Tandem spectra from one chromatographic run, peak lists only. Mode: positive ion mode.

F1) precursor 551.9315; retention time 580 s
BEGIN PEAKS
* 550.339 599
* 549.605 666
* 549.321 733
* 548.803 649
* 544.377 882
* 543.878 649
* 543.368 666
* 518.828 733
* 518.352 716
* 512.255 633
* 492.804 583
* 484.325 766
* 450.874 666
* 402.306 533
* 401.303 766
* 373.273 649
* 342.247 982
* 272.196 999
* 267.158 599
* 239.028 616
* 200.950 716
* 158.964 716
* 155.097 882
* 152.086 849
* 121.098 583
* 117.066 782
END PEAKS

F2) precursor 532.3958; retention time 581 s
BEGIN PEAKS
* 530.877 252
* 530.532 999
* 530.363 870
* 530.323 324
* 529.384 302
* 529.352 266
* 527.404 374
* 525.283 237
* 522.867 266
* 521.880 568
* 517.688 316
* 494.251 431
* 479.783 259
* 476.151 273
* 453.795 345
* 431.241 259
* 424.811 252
* 364.208 431
* 358.768 367
* 358.282 352
* 343.151 381
* 242.722 266
* 210.117 381
* 158.961 309
* 151.121 345
* 144.075 438
END PEAKS

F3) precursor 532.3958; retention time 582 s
BEGIN PEAKS
* 530.891 382
* 530.532 512
* 530.375 825
* 529.402 756
* 526.800 304
* 522.375 460
* 495.415 313
* 489.326 434
* 489.150 452
* 488.855 460
* 488.473 304
* 465.242 347
* 463.261 347
* 462.765 347
* 412.471 321
* 371.167 347
* 368.694 469
* 350.282 452
* 343.128 304
* 336.792 304
* 331.247 408
* 304.227 313
* 287.233 365
* 262.206 677
* 226.948 999
* 220.937 391
END PEAKS

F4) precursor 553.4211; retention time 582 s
BEGIN PEAKS
* 551.408 868
* 551.341 999
* 550.587 426
* 546.220 606
* 536.669 868
* 518.331 573
* 484.742 770
* 402.303 655
* 372.172 721
* 341.240 639
* 282.900 835
* 282.311 852
* 280.886 606
* 256.263 639
* 244.178 721
* 195.137 671
* 186.934 590
* 185.132 737
* 179.142 639
END PEAKS

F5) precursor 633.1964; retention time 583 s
BEGIN PEAKS
* 631.418 445
* 630.472 372
* 619.291 795
* 614.486 510
* 599.398 547
* 598.904 416
* 598.392 707
* 587.271 780
* 565.760 335
* 559.264 751
* 498.895 671
* 474.385 401
* 465.221 314
* 430.911 416
* 392.297 306
* 362.925 999
* 329.246 408
* 328.977 306
* 311.945 306
* 226.953 700
* 220.128 328
* 201.108 394
* 199.144 306
* 195.121 357
* 179.120 343
* 173.090 328
* 158.963 343
* 134.934 357
END PEAKS

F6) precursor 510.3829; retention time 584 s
BEGIN PEAKS
* 508.577 999
* 508.348 64
* 508.313 57
* 507.883 75
* 507.445 58
* 502.324 68
* 499.341 64
* 473.093 55
* 469.168 71
* 441.159 78
* 410.468 57
* 407.844 79
* 400.269 52
* 373.273 51
* 369.255 55
* 283.207 64
* 270.319 61
* 265.168 69
* 263.147 71
* 260.892 67
* 260.818 52
* 256.263 58
* 254.143 55
* 238.048 58
* 235.131 59
* 225.126 58
* 165.087 81
* 138.065 71
END PEAKS

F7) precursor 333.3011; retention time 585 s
BEGIN PEAKS
* 331.204 999
* 297.181 342
* 293.285 398
* 235.088 361
* 230.166 481
* 220.936 351
END PEAKS

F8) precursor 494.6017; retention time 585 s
BEGIN PEAKS
* 492.544 435
* 492.345 458
* 491.488 447
* 477.492 482
* 476.318 447
* 471.337 447
* 455.189 412
* 453.353 517
* 447.277 412
* 433.345 470
* 431.301 541
* 413.440 458
* 370.208 646
* 362.932 470
* 357.144 435
* 337.153 482
* 311.080 423
* 296.821 693
* 290.920 529
* 288.925 928
* 270.311 458
* 242.281 811
* 240.272 529
* 226.952 999
* 218.009 447
END PEAKS

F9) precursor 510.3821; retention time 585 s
BEGIN PEAKS
* 508.575 999
* 508.545 711
* 508.436 75
* 508.342 46
* 507.918 50
* 507.860 78
* 507.810 62
* 507.465 55
* 500.377 76
* 499.364 91
* 467.806 53
* 455.329 55
* 447.302 58
* 442.865 59
* 402.302 75
* 397.223 50
* 372.151 60
* 327.336 52
* 314.762 50
* 308.880 68
* 296.999 60
* 288.935 88
* 205.151 56
* 175.008 60
* 90.972 71
END PEAKS

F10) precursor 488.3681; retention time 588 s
BEGIN PEAKS
* 486.389 745
* 485.384 999
* 477.336 999
* 467.393 726
* 465.532 708
* 421.890 908
* 380.278 890
* 354.044 981
* 351.693 690
* 349.183 636
* 341.338 636
* 341.239 944
* 309.934 690
* 276.152 708
* 259.172 654
* 226.950 799
* 188.100 926
* 162.942 636
* 158.963 817
* 148.922 672
END PEAKS

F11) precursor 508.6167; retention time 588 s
BEGIN PEAKS
* 506.325 672
* 505.901 758
* 505.660 620
* 505.374 861
* 500.363 724
* 492.548 741
* 489.738 827
* 489.487 689
* 465.373 637
* 460.151 655
* 441.342 706
* 429.237 792
* 419.184 844
* 407.048 603
* 402.936 637
* 373.211 827
* 371.159 655
* 355.075 792
* 308.901 741
* 270.318 620
* 257.263 999
* 254.291 603
* 232.126 724
* 226.959 689
END PEAKS

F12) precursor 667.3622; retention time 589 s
BEGIN PEAKS
* 649.300 502
* 627.694 270
* 611.421 342
* 595.331 276
* 593.276 999
* 577.266 320
* 575.261 480
* 567.287 348
* 566.285 916
* 550.284 403
* 549.285 546
* 537.254 293
* 522.294 270
* 521.289 966
* 521.252 348
* 507.268 270
* 506.278 265
* 492.244 414
* 466.233 563
* 465.224 469
* 423.249 276
* 421.241 293
* 407.223 403
* 401.213 337
* 357.137 259
* 318.086 298
* 226.946 701
* 172.101 265
END PEAKS

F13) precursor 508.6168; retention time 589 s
BEGIN PEAKS
* 505.400 652
* 503.904 541
* 475.312 527
* 471.800 541
* 452.180 527
* 450.747 611
* 442.331 486
* 441.338 430
* 439.143 569
* 391.442 527
* 377.139 555
* 373.161 486
* 371.159 513
* 327.350 597
* 311.112 860
* 306.898 430
* 305.258 583
* 288.925 749
* 284.293 541
* 256.305 444
* 256.261 763
* 242.288 958
* 231.088 541
* 226.956 777
* 210.120 999
* 160.863 500
* 82.100 500
END PEAKS

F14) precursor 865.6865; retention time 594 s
BEGIN PEAKS
* 839.612 694
* 837.479 410
* 822.188 442
* 661.482 431
* 660.807 410
* 657.277 410
* 650.500 483
* 602.846 463
* 592.849 515
* 579.269 431
* 543.131 494
* 522.620 599
* 501.175 526
* 453.862 410
* 399.112 410
* 352.919 704
* 345.017 400
* 329.236 431
* 320.871 483
* 308.895 483
* 255.003 473
* 243.929 463
* 226.951 925
* 200.950 431
* 184.069 999
* 175.111 410
* 111.120 431
* 90.974 463
END PEAKS

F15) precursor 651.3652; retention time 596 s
BEGIN PEAKS
* 648.452 232
* 634.308 390
* 633.421 251
* 633.301 674
* 587.265 808
* 578.287 298
* 561.280 446
* 560.274 920
* 559.266 999
* 531.248 390
* 515.240 265
* 513.223 237
* 511.908 228
* 504.246 302
* 486.247 302
* 485.247 428
* 477.217 232
* 473.233 293
* 465.220 237
* 447.904 325
* 407.210 218
* 404.889 223
* 362.930 372
* 313.183 232
* 227.956 251
* 226.953 479
* 158.976 279
* 125.103 228
END PEAKS

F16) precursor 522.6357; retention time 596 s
BEGIN PEAKS
* 520.582 999
* 520.403 418
* 519.409 581
* 517.239 442
* 505.254 418
* 489.304 535
* 488.318 523
* 483.297 476
* 479.342 430
* 455.359 465
* 393.251 442
* 388.848 442
* 386.181 535
* 380.233 523
* 352.355 546
* 320.855 488
* 316.852 453
* 302.882 407
* 270.312 558
* 266.167 511
* 242.294 604
* 207.100 535
* 184.885 430
* 176.972 500
END PEAKS

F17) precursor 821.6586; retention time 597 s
BEGIN PEAKS
* 817.631 303
* 787.364 325
* 750.532 281
* 733.551 355
* 732.503 355
* 731.504 281
* 708.590 288
* 655.351 311
* 618.809 333
* 603.790 296
* 539.336 303
* 537.065 274
* 533.079 333
* 499.310 414
* 487.391 333
* 457.234 377
* 454.358 296
* 427.027 274
* 329.211 296
* 313.275 288
* 288.929 422
* 254.876 429
* 243.943 348
* 242.914 318
* 226.952 999
* 206.102 311
* 184.083 325
* 158.960 525
END PEAKS

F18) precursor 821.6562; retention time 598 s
BEGIN PEAKS
* 819.591 675
* 817.556 553
* 800.582 486
* 786.433 553
* 685.483 473
* 620.925 540
* 584.426 500
* 571.496 473
* 567.304 526
* 537.227 473
* 490.322 594
* 489.333 526
* 456.845 607
* 447.905 553
* 442.268 594
* 386.201 486
* 379.919 999
* 345.199 702
* 291.013 473
* 285.117 513
* 244.947 526
* 226.948 446
* 194.940 500
* 184.070 567
END PEAKS

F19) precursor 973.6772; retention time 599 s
BEGIN PEAKS
* 959.152 191
* 949.324 155
* 871.527 226
* 855.456 152
* 845.469 191
* 844.474 614
* 844.290 162
* 843.468 999
* 839.838 205
* 702.873 261
* 681.488 166
* 659.369 399
* 634.893 254
* 627.357 152
* 603.145 169
* 588.242 155
* 587.812 201
* 541.335 152
* 450.102 162
* 444.849 173
* 430.910 367
* 356.833 148
* 347.086 159
* 282.064 166
* 275.899 201
* 268.963 148
* 226.951 769
* 222.083 155
END PEAKS

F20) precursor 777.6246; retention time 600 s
BEGIN PEAKS
* 774.882 651
* 750.527 437
* 665.317 357
* 664.050 392
* 606.742 348
* 580.862 375
* 577.989 410
* 565.363 383
* 475.374 365
* 432.903 401
* 399.216 419
* 394.300 383
* 371.164 419
* 314.273 383
* 310.962 419
* 308.193 437
* 304.967 339
* 294.943 464
* 287.969 419
* 257.181 410
* 256.920 348
* 242.090 482
* 236.149 339
* 226.950 999
* 201.035 383
* 185.040 401
* 184.078 357
* 158.962 348
END PEAKS

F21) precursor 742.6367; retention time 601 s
BEGIN PEAKS
* 740.566 974
* 726.560 455
* 724.556 999
* 709.935 463
* 708.568 869
* 630.045 422
* 540.887 398
* 529.387 568
* 528.394 682
* 486.341 747
* 477.288 398
* 475.383 487
* 474.380 942
* 472.944 414
* 456.374 796
* 430.921 552
* 417.297 455
* 374.221 398
* 332.171 463
* 260.149 601
* 236.140 560
* 235.133 430
* 229.003 390
* 226.953 893
* 201.009 382
* 200.956 463
* 186.124 471
* 158.966 414
END PEAKS

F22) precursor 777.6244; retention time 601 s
BEGIN PEAKS
* 774.578 571
* 745.128 523
* 734.731 547
* 711.399 487
* 693.512 511
* 653.378 523
* 630.644 559
* 610.324 535
* 581.159 535
* 569.305 606
* 511.103 630
* 479.991 511
* 442.870 630
* 385.239 594
* 378.106 559
* 362.921 523
* 329.839 511
* 304.147 475
* 294.940 475
* 289.114 511
* 251.122 500
* 245.111 630
* 226.949 999
* 184.071 987
* 179.141 583
* 175.093 475
* 160.967 594
* 137.057 630
END PEAKS

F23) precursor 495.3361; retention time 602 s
BEGIN PEAKS
* 493.220 287
* 492.747 253
* 486.280 282
* 486.171 169
* 470.466 169
* 467.794 224
* 460.772 245
* 453.357 207
* 447.905 194
* 440.511 177
* 436.075 198
* 405.782 164
* 405.718 278
* 373.712 181
* 362.934 219
* 362.031 169
* 357.137 215
* 294.940 177
* 283.274 261
* 277.126 169
* 271.327 202
* 269.766 211
* 255.925 185
* 226.951 999
* 184.886 169
* 169.905 181
* 158.962 401
* 124.112 164
END PEAKS

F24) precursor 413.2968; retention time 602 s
BEGIN PEAKS
* 411.477 416
* 410.471 999
* 410.098 289
* 396.365 258
* 395.364 355
* 393.359 213
* 374.208 203
* 371.159 208
* 360.295 223
* 342.174 208
* 334.852 213
* 301.170 208
* 301.138 538
* 278.144 223
* 241.848 218
* 239.179 203
* 233.222 223
* 217.155 213
* 214.163 233
* 169.144 223
* 162.135 203
* 160.115 223
* 159.132 213
* 159.114 406
* 157.100 258
* 135.121 228
* 119.086 203
* 109.103 238
END PEAKS

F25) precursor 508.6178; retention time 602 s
BEGIN PEAKS
* 506.530 545
* 506.418 530
* 474.974 651
* 444.869 999
* 438.488 621
* 436.965 636
* 413.257 560
* 380.664 560
* 374.874 530
* 373.224 636
* 373.001 636
* 357.976 817
* 346.782 711
* 326.343 756
* 315.975 681
* 313.268 545
* 310.734 923
* 306.905 590
* 284.336 696
* 270.315 651
* 256.273 787
* 247.162 575
* 173.063 575
* 171.067 651
* 166.089 530
* 155.030 636
* 154.993 832
* 146.124 817
END PEAKS

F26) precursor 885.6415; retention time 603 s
BEGIN PEAKS
* 882.586 99
* 813.842 76
* 639.349 79
* 498.301 91
* 496.575 130
* 496.303 562
* 495.570 277
* 495.419 77
* 495.300 999
* 494.568 170
* 485.736 99
* 414.270 96
* 414.129 77
* 413.265 506
* 411.481 91
* 410.470 96
* 408.178 76
* 397.230 84
* 383.281 82
* 371.116 71
* 362.928 125
* 350.386 71
* 344.149 73
* 320.864 82
* 277.139 74
* 200.961 97
* 172.967 71
* 158.968 102
END PEAKS

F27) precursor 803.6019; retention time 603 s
BEGIN PEAKS
* 789.505 83
* 723.952 106
* 719.436 114
* 681.430 87
* 677.381 210
* 670.185 102
* 667.499 88
* 595.350 144
* 499.897 92
* 497.298 88
* 431.909 85
* 430.906 150
* 415.268 147
* 414.477 90
* 414.271 439
* 413.264 999
* 410.478 87
* 378.303 83
* 364.948 90
* 362.931 92
* 331.678 83
* 311.825 83
* 304.157 81
* 301.144 173
* 265.191 96
* 226.954 297
* 189.017 114
* 158.967 163
END PEAKS

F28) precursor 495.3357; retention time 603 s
BEGIN PEAKS
* 493.560 287
* 493.416 302
* 492.558 302
* 492.431 359
* 492.273 374
* 491.694 302
* 487.270 352
* 483.465 309
* 457.427 402
* 457.248 295
* 429.244 309
* 429.203 331
* 393.335 316
* 382.827 280
* 379.354 309
* 366.894 280
* 363.924 345
* 362.922 927
* 360.338 424
* 301.220 302
* 296.106 295
* 275.735 302
* 270.318 618
* 246.863 388
* 226.952 999
* 224.199 331
* 183.024 302
* 158.965 977
END PEAKS

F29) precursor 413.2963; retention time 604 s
BEGIN PEAKS
* 411.475 708
* 410.472 999
* 395.369 351
* 393.359 357
* 373.155 285
* 371.225 430
* 370.049 331
* 341.274 278
* 313.350 278
* 303.267 265
* 301.142 450
* 281.233 337
* 224.077 318
* 199.155 318
* 197.130 331
* 189.126 305
* 189.027 318
* 179.150 285
* 173.132 318
* 161.023 252
* 159.112 258
* 149.134 271
* 134.974 258
* 127.114 331
* 113.054 271
* 110.101 265
* 109.105 337
* 91.052 271
END PEAKS

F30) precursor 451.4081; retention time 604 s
BEGIN PEAKS
* 449.208 558
* 418.812 558
* 414.260 676
* 413.270 573
* 403.234 999
* 388.116 779
* 385.177 514
* 381.306 573
* 380.184 573
* 372.165 705
* 371.152 808
* 347.253 602
* 301.140 529
* 295.169 514
* 240.292 588
* 235.135 911
* 226.958 720
* 190.985 529
* 165.073 837
* 104.976 514
END PEAKS

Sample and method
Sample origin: Cyanobacteria
Mass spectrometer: maXis
Preparation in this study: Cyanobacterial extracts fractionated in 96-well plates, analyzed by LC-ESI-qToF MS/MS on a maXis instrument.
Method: LC-ESI-qToF MS/MS, maXis
Project: Cyanobacteria
